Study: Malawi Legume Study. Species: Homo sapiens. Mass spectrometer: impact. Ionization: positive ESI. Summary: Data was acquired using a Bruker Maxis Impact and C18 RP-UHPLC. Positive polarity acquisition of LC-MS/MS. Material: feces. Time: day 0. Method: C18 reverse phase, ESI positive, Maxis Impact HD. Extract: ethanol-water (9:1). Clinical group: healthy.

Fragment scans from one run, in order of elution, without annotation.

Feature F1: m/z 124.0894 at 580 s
mz_array = [83.060, 84.053, 107.060, 124.087]
intensity_array = [132, 62, 55, 9999]

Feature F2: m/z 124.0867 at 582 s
mz_array = [83.059, 124.087]
intensity_array = [225, 9999]

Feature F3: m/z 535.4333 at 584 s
mz_array = [252.269, 264.269, 265.273, 282.279, 502.494, 520.509, 521.509, 535.432]
intensity_array = [1116, 9999, 1128, 1193, 400, 4177, 765, 504]

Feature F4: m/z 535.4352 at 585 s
mz_array = [252.269, 264.268, 265.273, 282.282, 502.499, 520.509, 521.513, 535.435]
intensity_array = [1741, 9999, 1223, 1474, 607, 5761, 562, 530]

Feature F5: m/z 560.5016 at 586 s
mz_array = [115.077, 158.962, 223.159, 226.950, 245.228, 257.207, 264.271, 278.054, 295.185, 329.672, 470.885, 519.006, 546.524, 557.369, 558.324, 558.422, 560.500]
intensity_array = [58, 116, 72, 124, 58, 62, 331, 54, 58, 50, 62, 62, 149, 91, 83, 68, 9999]

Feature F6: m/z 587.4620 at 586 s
mz_array = [110.104, 135.118, 148.002, 157.104, 177.108, 255.002, 263.237, 299.130, 305.244, 306.216, 338.101, 348.003, 368.958, 396.000, 424.975, 515.350, 518.248, 542.537, 547.020, 554.864, 567.527, 568.971, 584.470, 584.560, 584.886, 585.372, 585.568]
intensity_array = [6471, 7351, 9414, 7647, 8823, 5000, 4707, 6471, 7063, 5591, 6767, 6471, 6767, 9999, 6179, 7647, 4707, 5000, 5295, 6767, 6471, 6179, 5883, 4707, 5883, 5000, 5295]

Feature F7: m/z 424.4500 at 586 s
mz_array = [90.976, 118.095, 162.999, 169.995, 200.197, 205.090, 206.085, 216.043, 235.095, 249.100, 256.257, 258.956, 265.107, 289.935, 290.180, 309.130, 313.857, 320.114, 323.152, 366.232, 377.329, 383.015, 387.200, 409.315, 421.227, 422.170, 422.234, 424.449]
intensity_array = [1844, 845, 378, 400, 578, 467, 378, 555, 511, 444, 422, 489, 355, 355, 711, 644, 422, 489, 355, 622, 355, 355, 467, 578, 378, 533, 711, 9999]

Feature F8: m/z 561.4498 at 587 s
mz_array = [90.977, 158.960, 226.954, 257.212, 262.261, 264.268, 265.279, 282.279, 283.271, 286.915, 483.942, 493.013, 513.242, 524.452, 527.189, 528.512, 528.554, 532.736, 546.525, 547.551, 559.381, 559.518, 561.446]
intensity_array = [1561, 717, 1435, 788, 562, 9999, 717, 2165, 450, 549, 478, 422, 478, 492, 408, 549, 619, 436, 5330, 492, 1955, 3559, 3769]

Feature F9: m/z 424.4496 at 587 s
mz_array = [90.976, 95.083, 120.985, 151.072, 163.996, 172.173, 178.893, 190.018, 191.033, 200.205, 237.064, 243.167, 254.984, 269.200, 296.188, 299.194, 322.158, 322.872, 325.211, 377.134, 377.210, 408.397, 421.320, 422.232, 422.443, 424.454]
intensity_array = [2756, 997, 831, 797, 598, 665, 665, 1163, 1196, 2425, 764, 764, 565, 565, 797, 698, 665, 565, 797, 631, 731, 565, 532, 1030, 532, 9999]

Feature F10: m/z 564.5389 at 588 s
mz_array = [90.977, 120.991, 158.963, 223.238, 226.952, 252.261, 258.004, 262.256, 262.989, 264.270, 265.273, 282.280, 283.287, 310.313, 362.925, 516.533, 546.525, 547.527, 547.583, 548.533, 561.324, 561.353, 561.392, 561.443, 561.515, 562.326, 562.461, 562.508]
intensity_array = [622, 411, 498, 511, 1867, 1058, 560, 760, 511, 9999, 2802, 2627, 498, 598, 560, 673, 6288, 2502, 635, 884, 710, 809, 1009, 1245, 1319, 1033, 511, 536]

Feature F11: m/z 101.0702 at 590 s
mz_array = [83.085, 84.048, 101.071]
intensity_array = [1217, 322, 9999]

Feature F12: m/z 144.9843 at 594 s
mz_array = [121.966, 131.963, 144.982]
intensity_array = [9999, 1093, 2355]

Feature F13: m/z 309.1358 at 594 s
mz_array = [121.046, 154.069, 158.968, 161.132, 163.068, 175.060, 176.976, 191.066, 224.208, 237.087, 240.963, 263.953, 265.018, 293.203, 307.147]
intensity_array = [5000, 5385, 4614, 4423, 4231, 5578, 3462, 3847, 5578, 4231, 9999, 3269, 4038, 4614, 3462]

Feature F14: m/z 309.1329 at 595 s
mz_array = [79.055, 101.074, 172.955, 172.982, 185.028, 223.081, 243.976, 249.099, 251.091, 266.980, 270.264, 271.272, 307.180, 309.130]
intensity_array = [391, 636, 538, 904, 440, 611, 587, 489, 758, 685, 440, 440, 758, 9999]

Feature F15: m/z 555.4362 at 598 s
mz_array = [141.163, 158.968, 171.128, 206.141, 216.909, 217.922, 218.926, 273.181, 280.967, 296.308, 299.355, 300.205, 301.213, 327.227, 328.234, 339.872, 352.889, 479.249, 530.848, 534.545, 551.635, 552.526, 552.633, 553.252, 553.348, 553.636, 553.857, 555.434]
intensity_array = [379, 353, 379, 454, 543, 366, 442, 1490, 328, 404, 555, 417, 795, 3762, 985, 366, 454, 379, 417, 366, 897, 467, 3674, 657, 1805, 682, 757, 9999]

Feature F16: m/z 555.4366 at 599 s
mz_array = [133.084, 216.919, 226.963, 273.049, 273.180, 274.182, 278.289, 285.902, 299.183, 301.212, 327.195, 327.227, 328.147, 328.232, 368.307, 402.950, 525.352, 549.480, 551.564, 551.637, 552.482, 552.636, 553.307, 553.346, 553.429, 553.630, 553.854, 555.437]
intensity_array = [171, 243, 160, 193, 2090, 171, 187, 243, 160, 435, 502, 3510, 237, 617, 446, 198, 154, 154, 154, 182, 193, 1621, 243, 1031, 198, 193, 231, 9999]

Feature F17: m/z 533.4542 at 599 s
mz_array = [90.978, 135.116, 158.964, 159.967, 160.975, 181.090, 185.116, 219.154, 226.952, 233.028, 362.134, 363.275, 383.224, 394.697, 405.184, 428.068, 430.101, 448.995, 457.346, 462.911, 490.046, 530.262, 530.366, 530.595, 531.294, 531.382, 531.488, 533.458]
intensity_array = [2025, 374, 2228, 343, 467, 327, 420, 327, 4641, 654, 358, 389, 389, 343, 327, 405, 327, 483, 374, 358, 389, 498, 483, 545, 514, 2274, 420, 9999]

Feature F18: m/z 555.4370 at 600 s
mz_array = [80.944, 158.964, 189.979, 191.016, 226.952, 273.181, 274.184, 299.202, 301.210, 305.981, 325.363, 327.152, 327.228, 328.229, 328.270, 378.108, 484.989, 507.972, 551.638, 552.354, 552.631, 553.297, 553.342, 553.609, 553.848, 555.439]
intensity_array = [167, 272, 195, 174, 251, 2251, 237, 516, 446, 174, 181, 188, 3979, 746, 195, 216, 195, 195, 558, 160, 1693, 160, 787, 251, 669, 9999]

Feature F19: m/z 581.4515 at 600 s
mz_array = [87.047, 115.075, 145.979, 148.909, 164.085, 195.771, 203.131, 216.994, 238.977, 252.262, 255.050, 264.267, 299.197, 300.200, 327.189, 327.229, 327.272, 328.216, 347.239, 411.869, 413.184, 415.004, 434.221, 511.248, 578.440, 578.659, 579.660, 581.450]
intensity_array = [530, 530, 512, 636, 565, 459, 548, 760, 565, 512, 442, 865, 2986, 495, 707, 3303, 565, 565, 459, 654, 530, 459, 530, 548, 459, 1695, 530, 9999]

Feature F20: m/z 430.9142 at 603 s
mz_array = [82.943, 90.976, 120.011, 148.976, 158.965, 168.036, 226.788, 226.953, 263.097, 272.065, 304.982, 305.137, 311.307, 322.953, 336.341, 361.179, 362.927, 365.127, 365.668, 393.241, 428.247, 428.302, 429.006, 429.243, 429.286, 429.364]
intensity_array = [583, 4243, 796, 530, 2440, 478, 796, 9999, 504, 530, 557, 610, 637, 530, 769, 478, 530, 451, 610, 690, 504, 478, 478, 1512, 4641, 902]

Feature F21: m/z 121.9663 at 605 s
mz_array = [121.965, 122.071, 122.094]
intensity_array = [9999, 560, 1149]

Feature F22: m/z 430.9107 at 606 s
mz_array = [90.978, 158.965, 159.970, 161.972, 164.104, 194.154, 214.923, 224.967, 226.952, 236.159, 265.144, 284.959, 294.940, 294.958, 306.301, 320.144, 337.131, 343.058, 345.220, 355.163, 362.884, 370.253, 373.106, 428.311, 428.347, 429.113, 429.212, 429.284]
intensity_array = [4025, 2624, 525, 550, 550, 600, 725, 600, 9999, 750, 500, 500, 775, 850, 750, 500, 700, 650, 600, 525, 625, 750, 625, 825, 525, 500, 525, 2175]

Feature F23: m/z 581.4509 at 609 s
mz_array = [82.945, 167.149, 213.206, 223.951, 241.147, 262.281, 264.960, 281.247, 301.209, 302.216, 325.212, 326.215, 337.127, 358.205, 378.072, 399.928, 403.029, 515.272, 536.982, 561.030, 578.483, 578.672, 579.252, 579.383, 579.486, 579.654, 579.703, 581.449]
intensity_array = [324, 378, 292, 248, 313, 292, 302, 464, 1350, 529, 3640, 1199, 270, 259, 281, 594, 313, 248, 367, 259, 281, 842, 345, 497, 378, 529, 238, 9999]

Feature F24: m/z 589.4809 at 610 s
mz_array = [101.070, 123.120, 177.127, 216.927, 273.148, 295.231, 307.264, 309.310, 310.303, 321.928, 322.961, 324.296, 354.897, 355.355, 368.950, 450.203, 494.896, 554.358, 585.488, 585.521, 586.492, 587.079, 587.175, 587.289, 587.390, 587.497, 587.549, 589.481]
intensity_array = [650, 459, 535, 688, 459, 459, 1109, 459, 554, 459, 497, 535, 612, 497, 459, 459, 937, 535, 822, 898, 8412, 554, 478, 631, 631, 2370, 6576, 9999]

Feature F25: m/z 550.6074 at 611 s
mz_array = [155.845, 158.956, 184.076, 195.088, 237.120, 242.280, 256.125, 271.049, 293.139, 294.936, 297.339, 298.347, 298.802, 299.352, 347.008, 373.863, 381.187, 381.432, 433.273, 458.910, 480.807, 509.409, 510.988, 515.314, 520.184, 534.530, 546.001, 547.476]
intensity_array = [858, 987, 772, 1072, 858, 1072, 772, 815, 1459, 1030, 1845, 9999, 1115, 2102, 815, 1115, 901, 1115, 901, 858, 944, 858, 901, 1502, 1030, 1287, 815, 1245]

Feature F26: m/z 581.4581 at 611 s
mz_array = [90.977, 124.087, 143.144, 201.071, 207.109, 235.971, 237.115, 253.140, 255.235, 263.958, 293.303, 301.208, 302.206, 303.233, 311.143, 325.210, 326.223, 337.100, 399.936, 514.997, 531.934, 539.312, 559.846, 564.234, 578.660, 579.018, 579.554, 579.663]
intensity_array = [2515, 2578, 1698, 2200, 1509, 1949, 1887, 1634, 1572, 2200, 2452, 9999, 1509, 1634, 1823, 8616, 1698, 1509, 1887, 1949, 2012, 1509, 3835, 1761, 6223, 1698, 1509, 4905]

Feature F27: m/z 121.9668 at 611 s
mz_array = [120.086, 121.965]
intensity_array = [1692, 9999]

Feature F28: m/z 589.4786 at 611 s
mz_array = [227.957, 306.288, 350.031, 507.565, 542.064, 574.545, 586.361, 586.487, 587.064, 587.376, 587.469, 587.549, 589.477]
intensity_array = [579, 817, 460, 401, 431, 505, 416, 4414, 639, 669, 862, 9999, 5497]

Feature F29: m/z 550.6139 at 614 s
mz_array = [87.067, 90.973, 158.966, 173.922, 215.841, 267.157, 268.842, 275.187, 294.916, 298.347, 300.353, 313.151, 318.183, 330.167, 334.178, 337.725, 338.731, 359.229, 393.218, 416.924, 418.993, 421.258, 475.259, 486.094, 493.864, 546.206, 548.227, 548.358]
intensity_array = [980, 756, 924, 728, 532, 924, 980, 728, 700, 9999, 784, 840, 728, 728, 560, 980, 840, 728, 560, 812, 897, 644, 784, 588, 644, 784, 588, 1485]

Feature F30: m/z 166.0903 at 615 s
mz_array = [90.122, 107.061, 121.972, 124.088, 125.059, 125.084]
intensity_array = [552, 534, 423, 9999, 423, 644]

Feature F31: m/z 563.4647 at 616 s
mz_array = [90.978, 115.965, 119.058, 147.012, 158.965, 182.083, 192.085, 195.095, 209.076, 226.952, 268.103, 279.187, 298.345, 300.293, 309.313, 430.909, 514.959, 515.306, 558.941, 559.865, 560.380, 560.512, 560.960, 561.244, 561.324, 561.403, 561.504, 563.464]
intensity_array = [275, 262, 275, 337, 287, 337, 450, 250, 312, 562, 262, 337, 262, 337, 300, 325, 413, 275, 325, 562, 413, 550, 262, 388, 4326, 812, 375, 9999]

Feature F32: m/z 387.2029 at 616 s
mz_array = [84.011, 85.027, 165.162, 166.137, 179.063, 183.059, 203.771, 292.293, 299.855, 318.961, 319.003, 341.201, 343.219, 349.222, 359.192, 385.204, 385.253, 385.318, 387.200]
intensity_array = [710, 732, 510, 466, 443, 532, 488, 377, 576, 576, 599, 909, 443, 466, 554, 377, 1529, 576, 9999]

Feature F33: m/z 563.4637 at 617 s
mz_array = [161.015, 211.094, 264.238, 298.358, 310.074, 310.302, 313.272, 317.209, 344.921, 350.952, 363.276, 421.050, 429.786, 445.248, 450.136, 457.229, 457.298, 458.288, 498.096, 502.359, 543.437, 559.532, 560.378, 560.518, 561.310, 561.403, 561.529, 563.465]
intensity_array = [276, 175, 193, 239, 221, 203, 239, 239, 331, 258, 212, 184, 230, 203, 184, 166, 239, 212, 175, 184, 249, 377, 488, 1952, 1593, 479, 414, 9999]

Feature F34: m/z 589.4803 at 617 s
mz_array = [107.073, 119.080, 183.063, 216.926, 285.244, 299.121, 316.707, 363.168, 371.231, 377.259, 381.133, 398.948, 521.461, 522.984, 543.432, 585.946, 586.290, 586.494, 587.549, 587.643, 589.477]
intensity_array = [751, 785, 922, 785, 580, 682, 648, 956, 716, 614, 853, 648, 648, 1092, 580, 614, 648, 1160, 6723, 648, 9999]

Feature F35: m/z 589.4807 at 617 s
mz_array = [95.084, 158.127, 163.111, 219.139, 223.134, 264.095, 277.173, 285.251, 308.226, 349.193, 350.997, 368.324, 404.390, 411.257, 454.986, 457.848, 486.281, 533.245, 570.959, 586.016, 586.394, 587.266, 587.402, 587.448, 587.495, 587.551, 587.766, 589.480]
intensity_array = [211, 167, 176, 290, 158, 176, 158, 449, 158, 352, 246, 167, 229, 185, 158, 167, 176, 255, 264, 282, 176, 194, 194, 185, 502, 3381, 246, 9999]

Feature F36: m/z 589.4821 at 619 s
mz_array = [90.975, 120.993, 127.069, 161.021, 193.157, 197.078, 221.128, 222.021, 226.119, 276.948, 286.918, 294.912, 296.159, 315.035, 337.106, 345.153, 353.772, 354.126, 357.202, 358.883, 520.217, 585.372, 586.361, 587.321, 587.412, 587.450, 587.551, 589.488]
intensity_array = [552, 912, 663, 663, 608, 552, 580, 442, 663, 497, 663, 690, 470, 525, 829, 580, 580, 608, 746, 663, 552, 884, 497, 525, 829, 939, 7128, 9999]

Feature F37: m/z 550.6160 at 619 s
mz_array = [90.974, 101.072, 123.078, 211.092, 221.112, 263.122, 275.117, 298.346, 299.350, 311.158, 313.212, 346.790, 348.802, 351.068, 352.022, 379.278, 430.274, 468.215, 471.322, 504.939, 508.890, 546.084, 546.495, 546.864, 547.153, 547.384, 548.035, 548.433]
intensity_array = [750, 611, 778, 667, 1083, 556, 556, 9999, 3612, 1195, 639, 611, 1000, 639, 833, 556, 611, 750, 806, 556, 556, 583, 944, 778, 1056, 861, 917, 1056]

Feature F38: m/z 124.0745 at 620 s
mz_array = [83.060, 84.058, 84.078, 121.974]
intensity_array = [7236, 5533, 6383, 9999]

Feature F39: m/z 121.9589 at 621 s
mz_array = [120.079]
intensity_array = [9999]

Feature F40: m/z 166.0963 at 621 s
mz_array = [123.089, 123.899, 124.087, 125.068, 125.087, 126.062, 126.096, 135.092, 148.095, 149.072, 166.098]
intensity_array = [334, 585, 7958, 465, 537, 322, 358, 358, 525, 954, 9999]

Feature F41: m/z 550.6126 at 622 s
mz_array = [101.072, 184.056, 250.115, 253.275, 260.989, 261.140, 264.278, 276.130, 281.107, 289.963, 296.329, 297.909, 298.316, 298.346, 299.838, 325.162, 387.207, 426.895, 477.381, 484.968, 487.102, 489.357, 536.542, 547.123, 547.337, 547.384, 548.304, 548.628]
intensity_array = [2065, 1677, 2065, 1355, 1161, 2322, 1161, 1226, 2452, 1226, 1161, 2129, 1677, 9999, 1807, 1483, 1420, 2710, 1161, 1161, 1355, 1290, 1420, 1420, 2065, 2902, 1935, 1935]

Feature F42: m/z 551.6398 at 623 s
mz_array = [81.029, 87.043, 119.088, 128.968, 133.971, 190.166, 265.117, 267.130, 277.206, 295.167, 298.347, 299.304, 299.357, 300.353, 375.093, 388.675, 451.228, 476.306, 485.174, 510.978, 521.832, 536.569, 547.077, 548.597, 548.643, 549.311, 549.952, 551.632]
intensity_array = [158, 199, 130, 240, 144, 185, 212, 212, 164, 130, 1918, 151, 144, 199, 171, 130, 171, 151, 137, 130, 192, 171, 171, 137, 158, 164, 315, 9999]

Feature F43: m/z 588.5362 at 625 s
mz_array = [90.976, 184.983, 189.049, 189.166, 218.918, 226.942, 242.054, 248.859, 250.945, 252.861, 282.973, 284.277, 286.910, 301.010, 310.312, 315.958, 352.909, 368.941, 384.934, 415.133, 436.221, 504.971, 546.985, 585.441, 585.533, 586.747, 586.928, 588.531]
intensity_array = [865, 432, 396, 396, 414, 738, 378, 414, 486, 414, 396, 414, 378, 360, 486, 342, 738, 468, 486, 504, 378, 450, 576, 360, 450, 504, 432, 9999]

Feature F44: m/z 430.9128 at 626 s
mz_array = [85.022, 90.978, 158.967, 192.998, 205.067, 209.104, 216.908, 217.106, 226.954, 227.953, 234.182, 248.042, 251.047, 252.979, 280.103, 291.999, 311.306, 315.959, 333.117, 335.182, 362.932, 369.965, 384.078, 394.726, 428.209, 428.308, 429.286, 429.381]
intensity_array = [709, 2127, 2690, 685, 636, 489, 807, 587, 9999, 416, 538, 685, 464, 856, 464, 587, 587, 416, 709, 538, 734, 464, 416, 611, 587, 1467, 2250, 1027]

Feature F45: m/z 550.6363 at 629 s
mz_array = [123.043, 147.114, 158.963, 162.984, 216.920, 223.118, 226.961, 234.018, 236.238, 245.928, 264.248, 277.949, 296.346, 297.330, 298.311, 298.347, 299.348, 379.297, 427.057, 439.887, 463.787, 501.241, 511.302, 530.349, 538.121, 548.250, 548.541, 550.631]
intensity_array = [149, 110, 130, 110, 177, 122, 118, 141, 192, 110, 236, 118, 110, 173, 110, 1202, 247, 137, 130, 122, 161, 106, 106, 110, 153, 122, 134, 9999]

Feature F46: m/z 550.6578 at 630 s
mz_array = [82.947, 181.119, 184.976, 212.039, 226.937, 253.971, 255.052, 265.273, 276.909, 290.219, 298.347, 299.349, 313.953, 343.109, 343.903, 374.316, 396.935, 414.904, 415.009, 416.945, 429.515, 445.342, 482.202, 482.989, 519.212, 530.354, 548.478, 548.613]
intensity_array = [839, 1204, 912, 949, 912, 985, 803, 1241, 803, 949, 9999, 1532, 1058, 1094, 1058, 839, 1022, 839, 803, 875, 1423, 803, 912, 803, 839, 839, 912, 1204]
